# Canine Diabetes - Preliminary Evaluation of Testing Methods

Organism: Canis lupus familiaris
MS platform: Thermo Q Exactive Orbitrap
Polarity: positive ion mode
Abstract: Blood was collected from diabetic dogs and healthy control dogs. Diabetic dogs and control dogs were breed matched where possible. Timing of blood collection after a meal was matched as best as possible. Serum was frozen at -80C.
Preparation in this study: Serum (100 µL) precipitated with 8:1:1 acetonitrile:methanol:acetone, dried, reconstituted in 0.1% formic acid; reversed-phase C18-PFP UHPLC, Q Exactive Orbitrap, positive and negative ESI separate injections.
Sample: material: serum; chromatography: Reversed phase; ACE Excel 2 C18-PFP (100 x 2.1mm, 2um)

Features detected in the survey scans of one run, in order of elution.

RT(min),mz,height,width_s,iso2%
1.53,176.972,2.2e5,56,-
1.54,149.081,7.0e5,4,-
1.54,97.028,3.5e5,62,-
1.55,517.188,7.9e5,3,6
1.55,124.063,5.6e5,3,-
1.55,217.129,2.6e5,3,-
1.55,169.060,5.1e5,4,-
1.55,100.033,3.6e5,57,-
1.57,158.117,6.9e5,4,-
1.57,116.528,1.9e5,3,-
1.58,174.112,3.8e5,4,-
1.62,131.034,4.8e5,4,-
1.62,123.518,1.9e5,4,-
1.62,269.124,3.0e5,4,-
1.65,118.050,3.7e5,4,-
1.66,155.081,2.0e5,3,-
1.67,260.087,3.9e5,3,-
1.67,128.045,2.1e5,3,-
1.67,83.022,2.1e5,12,-
1.69,172.040,6.2e5,4,5
1.69,103.050,2.6e5,25,-
1.69,150.058,1.4e6,4,-
1.70,195.116,2.3e5,4,-
1.70,162.076,1.3e6,4,-
1.70,120.065,2.8e5,4,-
1.70,184.058,2.1e5,4,-
1.71,130.034,2.2e5,3,-
1.73,144.541,2.7e5,3,-
1.74,153.546,5.6e5,3,-
1.74,226.128,4.7e5,3,-
1.75,231.083,1.1e6,3,-
1.75,258.108,1.9e5,3,-
1.75,102.091,5.0e5,5,-
1.76,143.539,7.9e5,3,-
1.76,120.536,4.6e5,3,-
1.76,170.078,2.0e5,3,-
1.76,229.974,5.6e5,4,-
1.76,208.063,4.5e5,3,-
1.76,135.036,2.6e5,4,-
1.76,132.031,2.5e5,4,-
1.77,84.044,6.2e5,4,-
1.77,114.066,5.2e5,2,-
1.77,123.026,5.1e5,4,-
1.77,178.541,4.0e5,2,-
1.77,232.012,3.9e5,4,-
1.77,190.082,3.6e5,4,-
1.77,259.092,9.2e5,2,-
1.77,109.028,4.4e5,4,-
1.77,114.021,2.5e5,4,-
1.77,189.087,2.0e5,3,-
1.78,111.531,4.9e5,4,-
1.78,100.023,4.4e5,4,-
1.78,271.000,3.7e5,4,-
1.78,214.002,3.5e5,4,-
1.78,125.528,3.2e5,4,-
1.78,146.042,3.1e5,4,-
1.78,185.030,2.3e5,3,-
1.78,164.074,2.1e5,3,-
1.78,204.097,5.5e5,3,-
1.78,229.118,2.8e5,3,-
1.79,114.066,5.0e5,9,-
1.81,129.055,3.8e5,59,-
1.82,201.095,2.1e5,4,-
1.83,172.096,3.2e5,4,-
1.83,110.060,1.9e5,4,-
1.84,115.028,3.2e5,5,-
1.85,150.054,5.7e5,3,-
1.85,154.047,1.3e6,4,-
1.85,177.123,2.4e5,4,-
1.86,145.513,4.5e5,4,-
1.86,147.029,3.2e5,4,-
1.86,175.023,2.0e5,4,-
1.87,210.060,6.7e5,4,-
1.87,129.018,5.0e5,4,-
1.87,215.016,3.4e5,4,-
1.87,147.076,2.4e5,4,-
1.88,121.072,1.9e5,9,-
1.92,172.943,1.9e5,17,-
1.92,175.107,2.2e5,3,-
1.94,114.066,3.6e5,1,-
1.94,195.958,2.3e5,17,-
1.95,138.043,7.2e5,3,-
1.95,273.084,5.2e5,2,-
1.95,109.076,4.3e5,4,-
1.95,183.051,2.3e5,3,-
1.95,220.998,2.0e5,3,-
1.96,114.066,3.9e5,31,-
1.96,126.524,2.0e5,3,-
1.97,175.001,3.8e5,5,-
1.97,160.031,2.1e5,5,-
1.97,152.070,7.9e5,3,-
1.97,121.028,1.8e5,4,-
1.98,109.520,3.4e5,4,-
2.02,131.081,1.0e6,4,-
2.02,161.024,3.4e5,3,-
2.04,181.108,3.6e5,4,-
2.05,157.097,9.2e5,4,-
2.07,226.082,2.5e5,3,-
2.08,188.091,4.4e5,3,-
2.08,207.017,3.3e5,3,-
2.08,113.031,7.3e5,4,-
2.08,133.033,3.3e5,2,-
2.08,189.007,8.4e5,3,-
2.08,105.055,5.4e5,3,-
2.08,110.528,2.1e5,3,-
2.09,122.036,7.4e5,3,-
2.09,204.979,7.3e5,3,-
2.09,124.051,7.2e5,3,-
2.09,280.090,5.7e5,3,-
2.09,127.037,4.3e5,3,-
2.12,485.198,7.0e5,2,5
2.12,134.027,2.3e5,3,-
2.13,182.030,3.3e5,3,-
2.14,79.520,1.9e5,24,-
2.14,90.977,1.8e5,55,-
2.14,139.982,9.2e5,311,-
2.15,477.169,5.8e5,2,-
2.15,138.052,4.1e5,3,-
2.15,142.086,8.6e5,3,-
2.16,70.013,8.8e5,46,-
2.16,127.039,3.1e5,11,-
2.16,266.053,2.0e5,2,-
2.16,83.060,1.1e6,12,-
2.17,70.013,1.0e6,4,-
2.17,216.054,7.0e5,4,-
2.17,176.066,4.2e5,4,-
2.17,81.521,8.2e5,4,-
2.17,190.118,2.0e5,3,-
2.17,263.196,4.7e5,3,-
2.17,347.148,2.4e5,3,-
2.17,75.031,2.3e5,3,-
2.17,159.028,2.2e5,4,-
2.17,87.093,2.0e5,2,-
2.18,130.086,2.2e5,11,-
2.18,432.237,2.0e5,2,-
2.18,263.159,2.9e5,3,-
2.18,125.060,2.6e5,82,-
2.19,232.026,2.5e5,4,-
2.19,81.521,7.4e5,2,-
2.19,90.055,5.7e5,6,-
2.21,242.081,5.9e5,5,-
2.21,152.031,3.0e5,5,-
2.22,146.081,7.3e5,4,-
2.23,221.092,2.2e5,3,-
2.24,117.518,6.4e5,3,-
2.24,108.513,5.5e5,3,-
2.24,143.118,2.1e5,15,-
2.25,160.133,3.8e5,5,-
2.25,174.991,2.7e5,3,-
2.25,120.020,5.8e5,3,-
2.25,129.026,3.2e5,3,-
2.25,119.034,2.7e5,3,-
2.25,202.986,2.0e5,4,-
2.26,487.178,3.9e5,3,-
2.26,84.081,2.7e5,5,-
2.27,140.023,4.5e5,3,-
2.28,113.071,4.8e5,4,-
2.28,266.074,5.2e5,4,-
2.29,87.044,1.1e6,5,-
2.29,207.017,9.3e5,4,-
2.29,149.018,4.9e5,4,-
2.29,124.028,3.8e5,3,-
2.29,247.048,2.6e5,3,-
2.29,293.054,2.4e5,3,-
2.29,193.028,2.0e5,4,-
2.29,111.030,1.9e5,4,-
2.30,204.979,9.2e5,4,4
2.30,176.051,9.1e5,2,-
2.30,105.055,7.6e5,4,-
2.30,153.063,4.9e5,3,-
2.30,122.538,3.5e5,4,-
2.30,133.535,3.0e5,3,-
2.30,167.029,2.6e5,4,-
2.30,184.028,2.6e5,4,-
2.30,230.033,2.2e5,4,-
2.30,202.038,1.9e5,4,-
2.30,142.039,4.1e5,3,-
2.30,145.043,1.9e5,3,-
2.30,101.523,8.7e5,4,-
2.34,147.076,6.7e5,4,-
2.34,129.066,3.9e5,4,-
2.36,152.997,1.9e5,15,-
2.38,166.986,1.8e5,8,-
2.39,83.022,2.6e5,10,-
2.40,99.003,2.7e5,63,-
2.40,125.002,2.1e5,65,-
2.41,164.948,1.8e5,16,-
2.41,160.108,6.5e5,2,-
2.41,212.102,3.2e5,2,-
2.42,160.097,2.0e5,5,-
2.42,155.081,3.8e5,2,-
2.42,85.028,3.4e5,66,-
2.43,184.107,2.3e5,3,-
2.43,96.159,6.5e5,2,-
2.43,126.990,1.9e5,8,-
2.44,175.022,3.6e5,2,-
2.44,140.151,1.9e5,1,-
2.44,176.066,4.7e5,6,-
2.45,176.091,2.4e5,2,-
2.45,301.142,2.1e5,2,-
2.45,263.196,8.0e5,4,-
2.45,75.031,5.7e5,1,-
2.45,70.013,9.8e5,17,-
2.46,234.064,2.9e5,5,-
2.46,213.036,2.0e5,2,-
2.46,347.148,5.1e5,4,-
2.46,83.060,9.9e5,9,-
2.46,432.237,4.7e5,4,-
2.47,91.113,9.5e5,5,-
2.47,216.054,9.5e5,7,-
2.47,81.521,8.7e5,14,-
2.47,232.026,3.9e5,6,-
2.47,73.028,3.5e5,5,-
2.47,160.103,2.4e5,5,-
2.47,137.118,4.9e5,5,-
2.47,127.039,3.2e5,213,-
2.48,87.093,2.6e5,4,-
2.48,203.052,2.3e5,7,-
2.49,132.260,6.2e5,4,-
2.49,188.054,1.4e6,4,-
2.50,169.060,2.4e5,5,-
2.50,120.024,2.7e5,4,-
2.50,86.118,1.9e5,5,-
2.51,129.055,2.9e5,114,-
2.51,139.075,2.3e5,197,-
2.52,123.055,3.6e5,7,-
2.54,135.945,3.1e5,265,-
2.55,99.003,2.5e5,5,-
2.59,157.097,3.6e5,4,-
2.60,130.086,3.2e5,6,-
2.63,273.107,2.0e5,5,-
2.65,294.154,8.4e5,5,-
2.67,100.039,2.3e5,198,-
2.68,203.007,3.7e5,4,-
2.68,226.083,3.4e5,4,-
2.74,88.076,2.7e5,225,-
2.76,113.034,2.5e5,5,-
2.78,198.112,2.2e5,5,-
2.82,280.090,3.0e5,5,-
2.83,121.040,4.0e5,4,-
2.86,202.107,2.6e5,5,-
2.87,251.074,2.6e5,4,-
2.93,116.107,4.0e5,7,-
2.95,145.049,2.1e5,143,-
2.95,294.154,1.4e6,5,-
2.95,129.066,6.2e5,5,-
2.98,188.128,1.3e6,6,-
2.99,194.084,1.9e5,4,-
3.00,151.039,9.9e5,4,-
3.10,156.065,2.5e5,5,-
3.15,131.070,2.5e5,47,-
3.17,153.052,4.2e5,8,-
3.21,171.149,2.5e5,160,-
3.21,152.997,2.3e5,186,-
3.30,194.084,2.1e5,4,-
3.31,182.013,2.2e5,1,-
3.32,97.028,2.4e5,191,-
3.33,220.037,4.6e5,4,4
3.33,166.058,1.3e6,5,-
3.33,385.136,2.1e5,3,-
3.34,119.049,7.9e5,4,-
3.34,107.049,4.0e5,5,-
3.34,210.083,3.4e5,4,-
3.34,142.095,3.3e5,4,-
3.34,266.033,7.1e5,5,-
3.34,147.044,7.1e5,4,-
3.34,171.075,5.5e5,4,-
3.34,363.154,5.3e5,3,-
3.35,83.060,9.8e5,7,-
3.37,106.992,2.3e5,191,-
3.37,162.007,2.9e5,191,-
3.37,134.987,2.6e5,207,-
3.38,140.068,1.4e6,43,-
3.38,168.063,2.5e5,4,-
3.41,146.081,3.0e5,7,-
3.49,156.042,1.9e5,53,-
3.51,105.003,2.6e5,71,-
3.53,186.112,2.1e5,5,-
3.53,181.053,2.0e5,7,-
3.59,282.119,6.1e5,5,-
3.60,157.974,2.3e5,201,-
3.64,169.047,2.9e5,5,-
3.64,147.065,2.4e5,5,-
3.68,159.112,4.2e5,5,-
3.69,215.110,3.5e5,6,-
3.75,98.984,3.3e5,225,-
3.76,144.065,4.8e5,7,-
3.79,221.092,3.1e5,5,-
3.93,204.134,5.3e5,6,-
3.93,159.076,2.8e5,6,-
3.99,176.074,2.0e5,6,-
4.02,141.052,3.8e5,5,-
4.11,126.066,2.5e5,6,-
4.17,172.096,1.8e5,7,-
4.19,99.044,6.4e5,199,-
4.21,151.096,3.3e5,6,-
4.22,173.078,9.7e5,6,-
4.37,203.138,2.7e5,6,-
4.51,136.953,1.0e6,190,-
4.62,85.028,3.4e5,145,-
4.62,164.948,2.4e5,186,-
4.62,129.054,2.0e5,23,-
4.63,118.943,1.1e6,272,-
4.64,226.104,2.1e5,8,-
4.66,166.986,3.4e5,176,-
4.66,125.002,2.7e5,188,-
4.67,151.061,5.0e5,7,-
4.67,173.043,4.1e5,8,-
4.80,144.065,3.3e5,12,-
4.91,99.003,3.5e5,187,-
4.96,126.998,4.3e5,193,-
4.97,122.057,7.7e5,14,-
4.98,116.966,6.8e5,201,-
4.99,161.969,2.0e5,196,-
5.10,83.022,4.6e5,139,-
5.11,105.003,2.8e5,119,-
5.24,162.112,5.4e5,7,-
5.34,148.976,1.4e6,185,-
5.34,120.981,1.4e6,186,-
5.34,130.965,9.3e5,199,-
5.55,128.019,4.8e5,278,-
5.60,152.070,4.4e5,7,-
5.60,222.079,3.6e5,8,-
5.62,290.085,3.6e5,6,-
5.62,136.061,3.2e5,6,-
5.76,122.019,5.3e5,224,-
5.79,150.014,6.0e5,90,-
5.82,222.079,6.8e5,5,-
5.84,247.128,4.1e5,5,-
5.86,120.024,4.0e5,238,-
5.88,130.008,3.1e5,80,-
5.88,432.390,2.3e5,6,-
5.88,157.170,7.5e5,4,-
5.88,140.143,3.3e5,4,-
5.89,90.055,3.7e5,18,-
5.89,433.384,2.9e5,6,-
5.89,128.641,2.1e5,4,-
5.89,431.387,9.1e5,6,-
5.89,133.144,5.4e5,4,-
5.89,180.989,2.0e5,59,-
5.92,200.128,2.3e5,3,-
5.94,129.044,5.2e5,5,-
5.97,257.112,2.2e5,3,-
6.00,122.547,4.2e5,1,-
6.04,315.111,1.8e5,2,-
6.07,94.045,2.4e5,11,-
6.08,559.150,9.4e5,2,5
6.08,174.534,7.0e5,2,-
6.08,537.168,4.9e5,2,-
6.08,163.026,4.3e5,3,-
6.08,332.248,2.9e5,3,-
6.08,408.148,2.8e5,3,-
6.08,307.043,2.3e5,3,-
6.08,140.082,2.0e5,2,-
6.08,328.124,5.0e5,2,-
6.08,138.043,4.5e5,2,-
6.08,314.145,2.5e5,3,-
6.08,353.039,2.4e5,2,-
6.08,101.528,2.2e5,30,-
6.08,133.049,2.1e5,3,-
6.09,157.083,5.5e5,4,-
6.12,256.097,2.9e5,3,-
6.13,262.128,2.0e5,2,-
6.13,100.029,2.4e5,34,-
6.15,92.522,4.1e5,35,-
6.16,104.030,2.3e5,17,-
6.17,171.112,2.9e5,4,-
6.18,99.014,2.1e5,14,-
6.18,90.055,4.4e5,17,-
6.18,89.507,3.6e5,12,-
6.18,125.060,2.2e5,4,-
6.18,110.522,1.9e5,9,-
6.19,241.154,1.2e6,6,-
6.19,100.033,5.0e5,115,-
6.19,279.100,4.1e5,3,-
6.19,156.138,3.6e5,3,-
6.20,158.003,6.3e5,90,-
6.20,183.062,2.2e5,3,-
6.21,172.956,2.5e5,115,-
6.21,70.013,1.1e6,94,-
6.21,132.003,3.1e5,120,-
6.21,82.022,2.5e5,9,-
6.22,140.068,1.3e6,9,-
6.22,148.075,1.9e5,3,-
6.22,70.012,1.1e6,1,-
6.22,89.507,6.1e5,4,-
6.22,322.054,5.4e5,2,-
6.22,165.859,3.9e5,2,-
6.22,84.959,3.5e5,1,-
6.22,79.054,3.3e5,1,-
6.22,121.077,2.6e5,3,-
6.22,190.085,2.6e5,3,-
6.22,82.022,2.1e5,1,-
6.22,158.027,7.4e5,2,-
6.22,90.055,5.5e5,24,-
6.22,84.044,1.9e5,307,-
6.22,109.074,1.9e5,1,-
6.23,171.102,1.2e6,3,-
6.23,250.038,1.0e6,3,-
6.23,107.049,9.1e5,3,-
